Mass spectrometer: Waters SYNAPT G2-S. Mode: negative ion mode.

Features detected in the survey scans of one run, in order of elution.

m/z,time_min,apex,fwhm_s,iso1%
736.739,12.05,1.7e2,44,-
408.852,12.19,3.5e2,33,-
502.834,12.19,2.5e2,44,-
618.754,12.19,1.8e2,40,-
686.742,12.19,1.5e2,36,-
830.750,12.24,3.5e2,31,-
489.273,12.24,2.9e2,36,-
537.880,12.24,2.4e2,28,-
670.764,12.24,2.1e2,36,-
788.755,12.32,9.6e2,48,-
240.929,12.32,6.4e2,23,-
142.996,12.32,3.3e2,95,-
442.895,12.32,2.8e2,31,-
516.809,12.32,2.8e2,28,-
364.858,12.32,1.9e2,64,-
147.067,12.32,1.8e2,40,-
569.831,12.32,1.7e2,63,-
846.718,12.38,4.8e2,61,-
356.159,12.38,3.0e2,48,-
136.863,12.38,1.9e2,87,-
358.845,12.38,1.7e2,43,-
570.829,12.44,3.8e2,41,-
816.779,12.44,2.9e2,44,-
553.855,12.44,2.9e2,20,-
491.355,12.44,2.8e2,24,-
326.901,12.44,2.1e2,48,-
606.866,12.44,2.1e2,28,-
532.792,12.44,2.0e2,52,-
236.959,12.44,2.0e2,36,-
282.907,12.44,1.4e2,28,-
364.867,12.52,4.1e2,104,-
764.762,12.52,3.8e2,48,-
448.830,12.52,2.1e2,33,-
376.948,12.52,1.7e2,36,-
730.806,12.52,1.7e2,64,-
292.985,12.57,3.8e2,79,-
754.725,12.57,3.6e2,44,-
144.045,12.57,3.4e2,97,-
756.804,12.57,3.3e2,28,-
690.835,12.57,2.4e2,33,-
538.871,12.57,1.7e2,40,-
157.011,12.65,6.7e2,188,-
381.230,12.65,5.8e2,36,-
196.028,12.65,4.4e2,25,-
185.006,12.65,2.3e2,108,-
730.818,12.65,2.2e2,28,-
444.931,12.65,1.9e2,52,-
271.063,12.71,4.7e2,51,-
360.972,12.71,3.0e2,72,-
132.900,12.71,2.9e2,145,-
728.722,12.71,2.8e2,56,-
263.959,12.71,2.1e2,28,-
151.012,12.71,2.0e2,25,-
492.811,12.71,2.0e2,84,-
817.730,12.71,1.9e2,31,-
224.998,12.71,1.8e2,16,-
702.717,12.71,1.1e2,36,-
254.905,12.79,5.8e2,60,-
528.854,12.79,4.4e2,31,-
138.020,12.79,3.4e2,68,-
684.744,12.79,2.4e2,99,-
730.722,12.79,2.3e2,44,-
838.699,12.79,2.0e2,49,-
321.173,12.85,2.7e3,31,20
584.801,12.85,7.5e2,45,-
804.743,12.85,6.5e2,40,-
278.972,12.85,2.4e2,40,-
244.975,12.85,2.2e2,56,-
183.017,12.85,1.6e2,40,-
296.882,12.85,1.3e2,31,-
213.015,12.90,8.1e2,100,-
712.739,12.90,3.1e2,44,-
200.860,12.90,2.9e2,59,-
737.756,12.90,1.9e2,28,-
406.852,12.98,4.2e2,107,-
256.902,12.98,3.5e2,44,-
460.861,12.98,2.6e2,44,-
444.893,12.98,1.9e2,28,-
137.024,12.98,1.7e2,104,-
187.096,13.04,4.3e2,53,-
680.793,13.04,3.0e2,28,-
270.879,13.04,1.3e2,31,-
135.895,13.12,4.1e2,28,-
266.932,13.12,3.5e2,43,-
233.971,13.12,2.9e2,33,-
836.699,13.12,2.4e2,48,-
128.034,13.12,2.3e2,20,-
167.033,13.18,2.0e2,69,-
293.178,13.25,1.1e3,168,-
322.892,13.25,1.0e3,51,-
554.854,13.25,7.7e2,20,-
820.715,13.25,6.2e2,23,-
558.801,13.25,6.2e2,63,-
752.725,13.25,5.7e2,25,-
128.960,13.25,5.6e2,40,-
560.798,13.25,4.6e2,68,-
307.194,13.25,3.9e2,28,-
265.949,13.25,3.6e2,32,-
364.869,13.25,3.4e2,20,-
274.886,13.25,3.4e2,23,-
